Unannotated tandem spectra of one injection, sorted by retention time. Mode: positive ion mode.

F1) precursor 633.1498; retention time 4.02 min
VERY STRONG [70-100%]: [633.149]
WEAK [0-10%]: [184.052 422.932]

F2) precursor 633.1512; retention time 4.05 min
VERY STRONG [70-100%]: [633.151]
WEAK [0-10%]: [184.053 309.234 373.086 622.016]

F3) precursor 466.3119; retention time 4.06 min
VERY STRONG [70-100%]: [466.310]
STRONG [30-70%]: [236.132]
MEDIUM [10-30%]: [448.300]
WEAK [0-10%]: [79.020 105.037 121.070 144.076 162.090 184.051 194.917 218.118 223.047 225.024 236.099 237.133 299.044 300.047 301.049 305.200 311.175 333.155 449.317]

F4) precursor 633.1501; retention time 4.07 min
VERY STRONG [70-100%]: [633.150]
WEAK [0-10%]: [241.998 622.033 631.159]

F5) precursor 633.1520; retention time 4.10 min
VERY STRONG [70-100%]: [633.150]
WEAK [0-10%]: [394.850 458.946 460.735 631.199]

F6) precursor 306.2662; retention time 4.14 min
VERY STRONG [70-100%]: [177.105]
MEDIUM [10-30%]: [130.132 137.071 178.109]
WEAK [0-10%]: [119.055 120.059 133.076 134.080 135.054 138.073 147.067 148.985 149.071 149.106 161.072 162.074 256.247 306.265]

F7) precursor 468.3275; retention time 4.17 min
VERY STRONG [70-100%]: [236.133]
STRONG [30-70%]: [468.326]
WEAK [0-10%]: [97.032 133.070 144.075 162.089 184.052 194.914 195.957 237.138 238.140 320.224 344.981 373.121 449.202 450.317 451.319]

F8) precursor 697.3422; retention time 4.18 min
VERY STRONG [70-100%]: [697.343]
MEDIUM [10-30%]: [535.285]
WEAK [0-10%]: [90.944 403.388 479.067 649.098 694.305 695.130]

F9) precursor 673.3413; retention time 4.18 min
VERY STRONG [70-100%]: [673.340]
WEAK [0-10%]: [109.042 161.109 173.113 175.126 231.197 259.191 262.908 347.084 437.178 511.279 512.284 576.575 670.228]

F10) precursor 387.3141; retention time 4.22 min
VERY STRONG [70-100%]: [115.057]
STRONG [30-70%]: [116.041]
MEDIUM [10-30%]: [70.029 352.276]
WEAK [0-10%]: [73.988 97.044 97.068 113.041 117.045 133.070 135.089 141.041 158.058 159.052 236.219 237.205 305.284 333.280 351.291 369.300 370.287 387.314]

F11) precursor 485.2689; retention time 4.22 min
VERY STRONG [70-100%]: [485.268]
MEDIUM [10-30%]: [425.181]
WEAK [0-10%]: [80.999 121.074 156.011 157.016 176.931 180.932 184.054 185.019 198.940 206.903 221.961 228.953 308.071 328.270 351.118 407.173 426.185 443.196]

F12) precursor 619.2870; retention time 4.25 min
VERY STRONG [70-100%]: [540.003]
STRONG [30-70%]: [477.985 558.015]
MEDIUM [10-30%]: [331.943 393.963 413.969 415.966 455.982 475.989]
WEAK [0-10%]: [289.931 290.914 329.947 333.939 351.951 353.947 359.250 373.956 395.959 457.980 478.983 541.007 571.199]

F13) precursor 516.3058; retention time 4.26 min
VERY STRONG [70-100%]: [184.052 498.378]
MEDIUM [10-30%]: [104.076 236.133 499.376 514.370 516.303]
WEAK [0-10%]: [86.063 124.973 149.020 185.054 190.102 258.095 299.048 336.914 376.864 397.084 426.152 480.362 498.297 499.288 500.377]

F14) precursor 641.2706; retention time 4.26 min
VERY STRONG [70-100%]: [641.271]
STRONG [30-70%]: [283.004 461.201]
MEDIUM [10-30%]: [176.970 264.995 359.253 381.233 399.241 479.218 480.208]
WEAK [0-10%]: [129.025 131.057 284.014 357.039 360.248 371.146 462.204 463.212 509.454 573.236 602.029 622.030]

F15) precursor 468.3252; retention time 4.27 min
VERY STRONG [70-100%]: [236.132]
STRONG [30-70%]: [184.052 468.327]
MEDIUM [10-30%]: [237.136 450.317]
WEAK [0-10%]: [86.063 91.021 93.036 124.971 144.076 162.088 185.053 218.122 307.214 406.325 451.322 452.318]

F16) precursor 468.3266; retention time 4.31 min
VERY STRONG [70-100%]: [468.326]
STRONG [30-70%]: [236.132]
MEDIUM [10-30%]: [144.077 184.052 285.227 450.314]
WEAK [0-10%]: [95.053 107.056 151.115 209.172 211.186 212.191 286.234 290.940 300.053 301.154 307.217 375.114 379.238 391.133 409.156 447.166]

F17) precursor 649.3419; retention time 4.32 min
VERY STRONG [70-100%]: [649.343]
MEDIUM [10-30%]: [487.284]
WEAK [0-10%]: [99.953 288.095 289.096 319.165 488.292 520.211 523.225 535.196 539.177 550.217 585.189 622.042 647.165]

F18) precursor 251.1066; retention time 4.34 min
VERY STRONG [70-100%]: [130.974 148.987]
STRONG [30-70%]: [156.012]
MEDIUM [10-30%]: [98.942 112.962 166.999 172.989 191.001 203.003 233.015]
WEAK [0-10%]: [93.037 96.996 118.971 118.989 140.959 147.006 158.973 160.987 176.986 188.989 217.021 227.005]

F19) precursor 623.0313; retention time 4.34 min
VERY STRONG [70-100%]: [540.005 623.031]
STRONG [30-70%]: [477.986]
MEDIUM [10-30%]: [393.963 413.970 455.983 475.989 558.016]
WEAK [0-10%]: [289.931 331.943 351.950 415.965 457.978 541.006]

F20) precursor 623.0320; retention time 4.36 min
VERY STRONG [70-100%]: [540.004 623.032]
STRONG [30-70%]: [477.985]
MEDIUM [10-30%]: [393.963 413.970 415.966 455.982 475.990 558.015]
WEAK [0-10%]: [269.921 289.930 331.944 351.950 395.962 457.978 478.983 541.006]

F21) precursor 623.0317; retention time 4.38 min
VERY STRONG [70-100%]: [540.004 623.031]
STRONG [30-70%]: [477.986]
MEDIUM [10-30%]: [331.942 393.964 413.970 415.966 455.982 475.990 541.005 558.015]
WEAK [0-10%]: [269.923 289.929 290.913 291.924 351.950 353.946 373.955 395.958 457.979]

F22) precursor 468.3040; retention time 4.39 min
VERY STRONG [70-100%]: [184.052]
MEDIUM [10-30%]: [104.076 468.303]
WEAK [0-10%]: [86.063 105.079 124.973 185.055 258.094 285.228 286.232 450.290 451.297]

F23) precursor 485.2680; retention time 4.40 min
VERY STRONG [70-100%]: [485.268]
MEDIUM [10-30%]: [104.075 431.213]
WEAK [0-10%]: [86.064 184.052 206.117 222.968 279.071 282.968 285.233 334.951 385.122]

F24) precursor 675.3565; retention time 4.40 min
VERY STRONG [70-100%]: [675.357]
MEDIUM [10-30%]: [261.206 673.282]
WEAK [0-10%]: [147.091 243.197 262.211 269.111 279.226 335.252 338.948 339.186 481.158 490.988 513.302 581.193 622.027 628.286]

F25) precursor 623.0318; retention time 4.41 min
VERY STRONG [70-100%]: [540.004 623.031]
STRONG [30-70%]: [477.984]
MEDIUM [10-30%]: [331.943 393.963 413.971 415.966 455.983 475.990 558.014]
WEAK [0-10%]: [269.923 287.935 289.930 311.936 329.947 351.949 353.946 373.956 395.960 457.979 541.007]

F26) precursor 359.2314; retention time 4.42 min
VERY STRONG [70-100%]: [359.231]
MEDIUM [10-30%]: [130.973]
WEAK [0-10%]: [148.988 156.014 158.974 167.000 170.972 173.072 176.983 193.925 219.003 227.010 256.931 271.158 271.917 277.124 317.164]

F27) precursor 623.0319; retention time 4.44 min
VERY STRONG [70-100%]: [540.004 623.032]
MEDIUM [10-30%]: [393.964 413.970 415.965 455.981 475.988 477.985 558.015]
WEAK [0-10%]: [289.930 290.913 331.943 351.949 395.957 457.976 478.986 541.007]

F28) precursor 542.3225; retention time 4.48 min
VERY STRONG [70-100%]: [184.052]
STRONG [30-70%]: [485.268]
MEDIUM [10-30%]: [522.375]
WEAK [0-10%]: [86.063 124.970 176.984 181.110 185.054 196.999 268.122 275.028 293.041 301.156 471.169 481.229 483.178 486.271 523.378 524.393 539.370 539.865 540.392]

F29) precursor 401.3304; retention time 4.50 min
VERY STRONG [70-100%]: [115.057]
MEDIUM [10-30%]: [70.028 116.041 131.091 366.293]
WEAK [0-10%]: [84.925 97.038 98.027 115.931 116.060 121.071 133.066 142.024 158.056 179.133 325.127 347.305 365.307 383.330 384.303 391.182 393.968]

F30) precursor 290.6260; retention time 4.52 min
VERY STRONG [70-100%]: [184.052]
STRONG [30-70%]: [104.076]
MEDIUM [10-30%]: [112.961 124.971 130.974 136.905 148.988 162.923 180.935 192.936 198.948 210.949 216.959 228.961 240.083]
WEAK [0-10%]: [86.063 105.039 154.917 172.930 181.003 240.014 246.971]

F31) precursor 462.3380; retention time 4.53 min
VERY STRONG [70-100%]: [104.076 462.337]
STRONG [30-70%]: [132.075]
MEDIUM [10-30%]: [178.085]
WEAK [0-10%]: [86.061 100.991 105.078 133.077 179.091 184.051 191.159 209.173 223.044 225.023 252.125 283.035 285.228 294.090 299.049 459.340]

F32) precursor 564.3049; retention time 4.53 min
VERY STRONG [70-100%]: [505.229]
STRONG [30-70%]: [104.076 506.233]
MEDIUM [10-30%]: [146.956 564.304]
WEAK [0-10%]: [86.062 105.080 131.057 164.968 176.971 184.051 240.082 341.168 359.247 381.234 382.240 461.198 477.167 495.183 507.234 524.310 561.132]

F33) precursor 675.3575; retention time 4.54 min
VERY STRONG [70-100%]: [675.356]
MEDIUM [10-30%]: [513.302]
WEAK [0-10%]: [104.076 187.131 202.986 341.167 356.178 363.205 477.164 498.695 505.228 514.312 522.204 535.133 540.006 580.276 586.265 588.212 641.254 643.161 670.916 673.261]

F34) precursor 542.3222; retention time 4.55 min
VERY STRONG [70-100%]: [184.052]
MEDIUM [10-30%]: [104.076 542.321]
WEAK [0-10%]: [86.063 105.079 124.972 166.040 185.055 258.096 481.228 524.313 525.314]

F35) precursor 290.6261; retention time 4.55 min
VERY STRONG [70-100%]: [184.051]
STRONG [30-70%]: [104.076 112.961 162.922]
MEDIUM [10-30%]: [86.064 91.021 124.972 130.974 136.905 180.934 192.938 198.948 210.949 228.960 240.083]
WEAK [0-10%]: [93.034 118.893 131.058 148.011 216.956 240.015 244.008]

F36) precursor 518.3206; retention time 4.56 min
VERY STRONG [70-100%]: [184.052]
MEDIUM [10-30%]: [104.076 429.254 518.320]
WEAK [0-10%]: [86.060 124.972 147.091 167.035 181.005 185.056 221.063 258.097 259.095 299.049 335.248 376.315 413.261 430.262 447.171 500.312 501.305 516.318]

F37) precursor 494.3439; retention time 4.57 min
VERY STRONG [70-100%]: [494.344]
MEDIUM [10-30%]: [184.052 236.132]
WEAK [0-10%]: [91.021 93.037 95.052 100.081 104.076 105.038 107.056 119.058 121.073 124.972 133.075 144.076 161.108 185.057 218.121 237.136 432.345 476.331 477.336]

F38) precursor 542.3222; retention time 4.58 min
VERY STRONG [70-100%]: [184.052]
MEDIUM [10-30%]: [104.076 542.320]
WEAK [0-10%]: [86.062 124.971 166.039 185.055 186.057 258.091 299.244 359.248 522.379 523.381 524.310 539.374 540.381]

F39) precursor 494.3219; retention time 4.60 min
VERY STRONG [70-100%]: [184.052]
MEDIUM [10-30%]: [104.076]
WEAK [0-10%]: [86.063 105.080 124.972 185.055 186.057 236.133 237.135 258.095 311.248 312.248 476.311 477.311]

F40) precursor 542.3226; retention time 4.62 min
VERY STRONG [70-100%]: [184.052]
MEDIUM [10-30%]: [104.076 185.057 522.374 542.322]
WEAK [0-10%]: [86.062 105.077 124.973 146.957 166.036 307.125 346.224 359.251 448.194 466.207 476.322 523.381 524.317 525.307 525.398 539.369 540.386]

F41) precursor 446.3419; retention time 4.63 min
VERY STRONG [70-100%]: [446.342]
MEDIUM [10-30%]: [236.132]
WEAK [0-10%]: [85.067 100.080 144.077 149.019 162.089 193.956 211.191 211.970 229.981 237.134 238.138 285.229 428.330]

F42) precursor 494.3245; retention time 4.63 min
VERY STRONG [70-100%]: [184.052]
MEDIUM [10-30%]: [104.076 236.132]
WEAK [0-10%]: [86.062 111.014 118.022 120.054 124.972 135.089 144.076 176.972 185.049 186.056 194.989 258.099 299.243 311.246 342.292 356.191 405.251 454.213 476.316]

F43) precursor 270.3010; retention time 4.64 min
VERY STRONG [70-100%]: [270.301]
STRONG [30-70%]: [186.200]
WEAK [0-10%]: [97.959 102.096 107.058 136.903 143.063 160.898 184.186 187.203 226.234]

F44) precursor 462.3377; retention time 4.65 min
VERY STRONG [70-100%]: [462.338]
STRONG [30-70%]: [104.076]
MEDIUM [10-30%]: [132.075]
WEAK [0-10%]: [86.062 105.080 133.077 252.129 285.228]

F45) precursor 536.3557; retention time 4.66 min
VERY STRONG [70-100%]: [104.076 536.356]
MEDIUM [10-30%]: [132.075 178.085]
WEAK [0-10%]: [72.992 73.012 86.061 93.036 105.078 223.046 225.026 234.117 252.129 266.987 281.039 284.992 299.052 355.056 356.064 375.065 443.168 461.184]

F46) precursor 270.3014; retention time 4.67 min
VERY STRONG [70-100%]: [270.301]
MEDIUM [10-30%]: [186.200]
WEAK [0-10%]: [102.097 112.958 114.102 130.990 148.988 184.185 187.205 190.942 213.063]

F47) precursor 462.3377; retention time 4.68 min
VERY STRONG [70-100%]: [104.076 462.338]
STRONG [30-70%]: [132.075]
WEAK [0-10%]: [72.992 86.063 105.079 133.077 211.189 223.045 225.025 252.127 285.231 439.197]

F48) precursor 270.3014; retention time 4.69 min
VERY STRONG [70-100%]: [270.301]
MEDIUM [10-30%]: [186.200]
WEAK [0-10%]: [98.944 100.080 102.097 114.101 127.006 148.986 170.969 184.186 187.203]

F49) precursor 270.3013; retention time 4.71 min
VERY STRONG [70-100%]: [270.301]
MEDIUM [10-30%]: [186.200]
WEAK [0-10%]: [84.926 97.958 102.098 130.974 136.904 148.985 154.921 159.903 167.019 172.927 184.184 187.204 228.958]

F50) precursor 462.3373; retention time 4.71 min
VERY STRONG [70-100%]: [104.076 462.338]
MEDIUM [10-30%]: [132.074 299.050]
WEAK [0-10%]: [105.078 133.075 158.967 163.122 167.032 168.053 223.044 225.024 264.082 300.047 344.067 352.118 397.191 439.203]

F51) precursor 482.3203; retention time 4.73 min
VERY STRONG [70-100%]: [184.052]
MEDIUM [10-30%]: [104.076 482.320]
WEAK [0-10%]: [86.062 87.065 95.054 105.077 124.971 166.038 181.006 185.055 258.094 299.246 313.264 331.203 391.173 405.157 405.235 409.187 427.201 464.308 480.340]

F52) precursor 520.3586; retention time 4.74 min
VERY STRONG [70-100%]: [520.361]
MEDIUM [10-30%]: [184.052 236.132]
WEAK [0-10%]: [81.035 86.064 100.080 107.054 124.971 131.059 144.077 145.079 162.089 185.055 218.123 237.134]

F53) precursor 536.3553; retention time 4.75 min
VERY STRONG [70-100%]: [536.356]
STRONG [30-70%]: [104.076]
MEDIUM [10-30%]: [132.074]
WEAK [0-10%]: [86.063 105.080 133.077 252.126 361.270]

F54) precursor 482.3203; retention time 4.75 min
VERY STRONG [70-100%]: [184.052]
STRONG [30-70%]: [104.076]
MEDIUM [10-30%]: [124.972 479.292 480.339]
WEAK [0-10%]: [86.063 130.974 154.984 166.037 167.001 185.059 188.902 207.003 213.145 285.235 299.247 345.182 391.176 409.179 427.191 435.173 482.321]

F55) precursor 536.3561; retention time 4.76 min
VERY STRONG [70-100%]: [104.076 536.356]
MEDIUM [10-30%]: [132.075]
WEAK [0-10%]: [72.993 86.063 105.079 133.077]

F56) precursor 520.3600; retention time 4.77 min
VERY STRONG [70-100%]: [520.360]
STRONG [30-70%]: [236.133]
WEAK [0-10%]: [79.019 100.082 104.076 107.053 117.040 119.057 120.059 121.071 129.025 135.054 144.076 162.090 184.051 218.120 237.133 299.051 337.253 421.183 502.344 503.358]

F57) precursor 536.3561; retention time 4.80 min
VERY STRONG [70-100%]: [536.356]
STRONG [30-70%]: [104.077]
MEDIUM [10-30%]: [132.075]
WEAK [0-10%]: [105.081 119.053 121.070 132.969 163.085 184.053 223.048 225.020 252.130 284.995 297.972 299.047 301.045 355.059 355.117 356.060 371.093 479.186 497.197]

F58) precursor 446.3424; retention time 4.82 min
VERY STRONG [70-100%]: [446.342]
MEDIUM [10-30%]: [236.132]
WEAK [0-10%]: [71.048 81.035 95.054 100.081 104.076 109.069 141.031 144.076 145.075 159.043 162.084 218.120 237.137 285.229 428.333 429.334]

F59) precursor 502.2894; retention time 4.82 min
VERY STRONG [70-100%]: [361.264]
STRONG [30-70%]: [119.056 330.270]
MEDIUM [10-30%]: [98.953 131.058 133.075 157.076 175.126 203.161 204.162 216.043 362.267 499.288]
WEAK [0-10%]: [67.016 121.073 129.028 154.985 161.110 173.001 173.109 231.011 331.275]

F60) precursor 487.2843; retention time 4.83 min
VERY STRONG [70-100%]: [487.287]
MEDIUM [10-30%]: [104.076 132.075 485.108]
WEAK [0-10%]: [149.106 176.929 212.953 217.173 231.014 343.181 398.126 419.173 431.253 432.251 484.362 485.294 485.353]

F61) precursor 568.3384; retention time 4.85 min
VERY STRONG [70-100%]: [184.052]
MEDIUM [10-30%]: [104.076 507.245 568.338]
WEAK [0-10%]: [86.063 105.080 124.972 146.957 185.055 186.056 258.095 508.249 550.328 551.330 566.320]

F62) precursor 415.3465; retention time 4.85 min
VERY STRONG [70-100%]: [115.057]
STRONG [30-70%]: [116.041]
MEDIUM [10-30%]: [70.028 379.324 380.310 398.321]
WEAK [0-10%]: [97.045 113.041 117.046 133.070 141.039 158.057 159.053 265.238 282.265 333.317 361.312 362.314 381.311 397.334 399.322 415.346]

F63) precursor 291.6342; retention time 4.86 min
VERY STRONG [70-100%]: [184.052]
STRONG [30-70%]: [104.076]
MEDIUM [10-30%]: [86.063 112.961 124.973 130.973 136.904 162.922 180.935 198.949 210.948 216.959 228.961 240.084]
WEAK [0-10%]: [91.021 95.053 148.987 162.990 181.004 185.054 192.937 254.979]

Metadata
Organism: Rivulariaceae (cyanobacteria)
Instrument: maXis
Preparation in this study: Cyanobacteria extracts and SPE fractions; UltiMate 3000 UPLC, Kinetex 1.7 um C18 column (50x2.1 mm), maXis Impact HD Q-TOF, ESI.
Method: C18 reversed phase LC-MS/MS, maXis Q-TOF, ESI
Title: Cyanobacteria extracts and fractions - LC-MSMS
